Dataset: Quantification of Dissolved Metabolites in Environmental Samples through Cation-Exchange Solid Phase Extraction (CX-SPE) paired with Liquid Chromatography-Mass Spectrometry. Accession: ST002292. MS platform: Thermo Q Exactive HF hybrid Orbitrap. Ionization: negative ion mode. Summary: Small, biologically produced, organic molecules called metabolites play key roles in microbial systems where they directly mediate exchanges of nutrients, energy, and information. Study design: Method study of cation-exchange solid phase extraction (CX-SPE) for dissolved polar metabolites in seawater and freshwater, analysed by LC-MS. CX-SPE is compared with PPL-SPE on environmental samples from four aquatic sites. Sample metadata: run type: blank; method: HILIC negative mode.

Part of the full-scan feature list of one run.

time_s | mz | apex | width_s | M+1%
343 | 150.067 | 3.4e5 | 8 | -
345 | 96.976 | 7.5e5 | 34 | -
346 | 130.040 | 4.9e5 | 9 | -
346 | 105.045 | 4.4e5 | 9 | -
346 | 118.040 | 3.7e5 | 8 | -
348 | 114.935 | 4.7e5 | 8 | -
353 | 114.935 | 4.0e5 | 5 | -
354 | 121.051 | 4.8e5 | 10 | -
354 | 107.043 | 4.4e5 | 11 | -
354 | 105.045 | 4.4e5 | 8 | -
354 | 163.062 | 3.9e5 | 7 | -
364 | 65.013 | 1.1e6 | 4 | -
365 | 61.987 | 2.5e6 | 44 | -
367 | 83.024 | 1.8e6 | 5 | -
367 | 65.013 | 1.6e6 | 4 | -
367 | 109.040 | 1.3e6 | 4 | -
367 | 82.040 | 1.1e6 | 4 | -
367 | 91.029 | 1.0e6 | 4 | -
367 | 92.024 | 8.0e5 | 4 | -
367 | 145.051 | 6.7e5 | 4 | -
367 | 68.013 | 4.8e5 | 4 | -
367 | 131.035 | 4.2e5 | 4 | -
367 | 136.051 | 4.1e5 | 4 | -
367 | 110.035 | 4.0e5 | 4 | -
367 | 124.051 | 3.6e5 | 4 | -
367 | 82.029 | 3.6e5 | 4 | -
367 | 148.051 | 3.6e5 | 4 | -
367 | 147.067 | 3.4e5 | 4 | -
372 | 96.976 | 7.3e5 | 9 | -
378 | 65.013 | 6.7e5 | 8 | -
378 | 145.051 | 5.4e5 | 9 | -
378 | 107.043 | 4.9e5 | 4 | -
378 | 105.045 | 4.6e5 | 4 | -
378 | 130.040 | 4.2e5 | 4 | -
381 | 96.976 | 7.3e5 | 10 | -
389 | 114.935 | 3.5e5 | 23 | -
390 | 96.976 | 7.1e5 | 8 | -
397 | 96.976 | 7.7e5 | 10 | -
397 | 132.056 | 6.2e5 | 10 | 10
397 | 120.056 | 4.1e5 | 10 | -
397 | 121.051 | 3.6e5 | 10 | -
398 | 92.024 | 3.7e5 | 10 | -
400 | 61.987 | 2.4e6 | 54 | -
401 | 221.984 | 3.7e5 | 13 | 10
402 | 200.002 | 2.7e7 | 12 | 7
406 | 61.001 | 3.4e5 | 3 | -
410 | 114.935 | 3.5e5 | 22 | -
418 | 161.045 | 3.6e5 | 20 | -
421 | 96.976 | 7.4e5 | 5 | -
428 | 96.976 | 7.6e5 | 7 | -
429 | 114.019 | 7.6e5 | 17 | 5
433 | 214.018 | 4.2e5 | 11 | 7
440 | 128.034 | 6.7e5 | 23 | 8
448 | 106.040 | 6.6e6 | 4 | -
448 | 107.035 | 1.7e6 | 4 | 4
448 | 132.056 | 8.6e5 | 4 | -
448 | 145.051 | 6.7e5 | 4 | -
448 | 120.056 | 5.4e5 | 4 | -
448 | 130.040 | 4.9e5 | 4 | -
448 | 131.035 | 4.8e5 | 4 | -
448 | 92.024 | 4.5e5 | 4 | -
448 | 121.051 | 4.1e5 | 4 | -
448 | 105.045 | 3.9e5 | 5 | -
448 | 171.067 | 3.7e5 | 4 | -
448 | 118.040 | 3.6e5 | 4 | -
458 | 139.006 | 5.7e5 | 189 | -
459 | 172.991 | 2.4e6 | 11 | 6
465 | 65.013 | 5.2e5 | 4 | -
465 | 92.024 | 4.4e5 | 4 | -
468 | 61.987 | 2.3e6 | 38 | -
469 | 75.008 | 8.5e5 | 22 | -
474 | 96.976 | 8.7e5 | 64 | -
489 | 61.987 | 2.3e6 | 6 | -
493 | 76.969 | 3.2e6 | 387 | -
496 | 80.916 | 6.4e6 | 10 | -
496 | 78.918 | 5.5e6 | 10 | -
496 | 140.918 | 7.0e5 | 10 | -
496 | 254.882 | 5.7e5 | 10 | -
497 | 142.916 | 6.9e5 | 10 | -
498 | 252.884 | 6.3e5 | 11 | -
510 | 130.040 | 4.0e5 | 5 | -
510 | 105.045 | 3.9e5 | 13 | -
510 | 131.035 | 3.9e5 | 5 | -
519 | 61.987 | 2.2e6 | 30 | -
520 | 167.997 | 1.1e6 | 10 | 4
523 | 248.973 | 7.3e7 | 4 | 2
523 | 166.054 | 3.3e7 | 598 | 6
523 | 106.040 | 2.5e7 | 4 | 5
523 | 107.035 | 1.6e7 | 4 | 4
523 | 132.056 | 9.3e6 | 4 | 8
523 | 131.035 | 5.7e6 | 4 | -
523 | 145.051 | 5.6e6 | 4 | -
523 | 61.987 | 5.5e6 | 14 | -
523 | 121.051 | 5.3e6 | 4 | -
523 | 118.040 | 4.8e6 | 4 | -
523 | 171.067 | 4.7e6 | 4 | -
523 | 133.051 | 4.3e6 | 4 | -
523 | 157.051 | 4.2e6 | 4 | -
523 | 90.009 | 3.4e6 | 4 | -
523 | 91.029 | 3.3e6 | 4 | 5
523 | 120.056 | 3.2e6 | 4 | -
523 | 130.040 | 3.1e6 | 4 | -
523 | 159.067 | 3.1e6 | 4 | -
523 | 134.035 | 2.8e6 | 4 | -
523 | 147.067 | 2.6e6 | 4 | -
523 | 148.051 | 2.5e6 | 4 | 4
523 | 175.062 | 2.0e6 | 4 | -
523 | 105.045 | 2.0e6 | 4 | -
523 | 173.083 | 2.0e6 | 4 | -
523 | 200.094 | 2.0e6 | 6 | -
523 | 163.062 | 1.9e6 | 4 | -
523 | 186.078 | 1.9e6 | 4 | -
523 | 122.035 | 1.9e6 | 4 | -
523 | 172.062 | 1.6e6 | 4 | -
523 | 156.996 | 1.6e6 | 4 | -
523 | 136.051 | 1.5e6 | 4 | -
523 | 198.078 | 1.5e6 | 4 | -
523 | 162.067 | 1.4e6 | 4 | -
523 | 82.040 | 1.4e6 | 4 | -
523 | 146.072 | 1.4e6 | 4 | -
523 | 189.078 | 1.4e6 | 4 | -
523 | 144.056 | 1.3e6 | 4 | -
523 | 150.067 | 1.3e6 | 4 | -
523 | 135.067 | 1.2e6 | 4 | -
523 | 119.024 | 1.1e6 | 6 | -
523 | 177.078 | 1.1e6 | 4 | -
523 | 202.073 | 9.8e5 | 5 | -
523 | 201.078 | 9.6e5 | 4 | -
523 | 185.083 | 9.6e5 | 5 | -
523 | 133.040 | 9.5e5 | 4 | -
523 | 216.089 | 9.5e5 | 6 | -
523 | 92.024 | 9.3e5 | 4 | -
523 | 96.959 | 9.3e5 | 4 | -
523 | 123.055 | 9.0e5 | 4 | -
523 | 225.089 | 8.9e5 | 4 | -
523 | 93.008 | 8.8e5 | 4 | -
523 | 184.062 | 8.7e5 | 4 | -
523 | 210.078 | 8.6e5 | 6 | -
523 | 206.047 | 8.3e5 | 221 | -
523 | 160.051 | 8.2e5 | 5 | -
523 | 158.046 | 8.2e5 | 5 | -
523 | 149.046 | 8.0e5 | 4 | -
523 | 187.062 | 8.0e5 | 4 | -
523 | 191.093 | 7.6e5 | 6 | -
523 | 183.067 | 7.5e5 | 5 | -
523 | 179.057 | 7.5e5 | 4 | -
523 | 138.066 | 7.2e5 | 4 | -
523 | 146.035 | 7.1e5 | 4 | -
523 | 135.055 | 7.0e5 | 4 | -
523 | 116.024 | 7.0e5 | 5 | -
523 | 161.046 | 6.9e5 | 4 | -
523 | 173.046 | 6.9e5 | 4 | -
523 | 156.056 | 6.9e5 | 5 | -
523 | 108.056 | 6.8e5 | 4 | -
523 | 174.078 | 6.7e5 | 5 | -
523 | 228.089 | 6.6e5 | 6 | -
523 | 148.952 | 6.6e5 | 4 | -
523 | 161.083 | 6.3e5 | 5 | -
523 | 190.073 | 6.2e5 | 4 | -
523 | 124.051 | 6.1e5 | 3 | -
523 | 196.063 | 6.1e5 | 4 | -
523 | 65.013 | 6.0e5 | 4 | -
523 | 160.062 | 5.8e5 | 7 | -
523 | 95.024 | 5.8e5 | 4 | -
523 | 66.009 | 5.6e5 | 7 | -
523 | 169.052 | 5.5e5 | 4 | -
523 | 108.019 | 5.3e5 | 5 | -
523 | 239.106 | 5.3e5 | 4 | -
523 | 203.093 | 5.2e5 | 5 | -
523 | 204.089 | 5.1e5 | 5 | -
523 | 256.086 | 5.1e5 | 66 | -
523 | 117.019 | 5.1e5 | 5 | -
523 | 201.089 | 4.9e5 | 7 | -
523 | 81.045 | 4.9e5 | 4 | -
523 | 151.062 | 4.9e5 | 7 | -
523 | 155.036 | 4.8e5 | 8 | -
523 | 89.013 | 4.8e5 | 5 | -
523 | 237.089 | 4.7e5 | 6 | -
523 | 110.035 | 4.6e5 | 4 | -
523 | 224.094 | 4.5e5 | 5 | -
523 | 143.035 | 4.5e5 | 4 | -
523 | 82.029 | 4.3e5 | 4 | -
523 | 242.105 | 4.2e5 | 6 | -
523 | 200.057 | 4.2e5 | 7 | -
523 | 215.094 | 4.1e5 | 4 | -
523 | 134.071 | 4.1e5 | 4 | -
523 | 158.035 | 4.1e5 | 7 | -
523 | 211.074 | 3.8e5 | 6 | -
523 | 137.035 | 3.7e5 | 4 | -
523 | 165.078 | 3.7e5 | 5 | -
523 | 227.105 | 3.7e5 | 6 | -
523 | 188.057 | 3.6e5 | 7 | -
523 | 96.056 | 3.6e5 | 4 | -
523 | 249.970 | 3.6e5 | 4 | -
523 | 148.062 | 3.6e5 | 7 | -
523 | 110.071 | 3.5e5 | 4 | -
523 | 238.109 | 3.5e5 | 4 | 25
523 | 164.046 | 3.5e5 | 6 | -
523 | 79.956 | 3.4e5 | 48 | -
524 | 61.001 | 5.1e5 | 38 | -
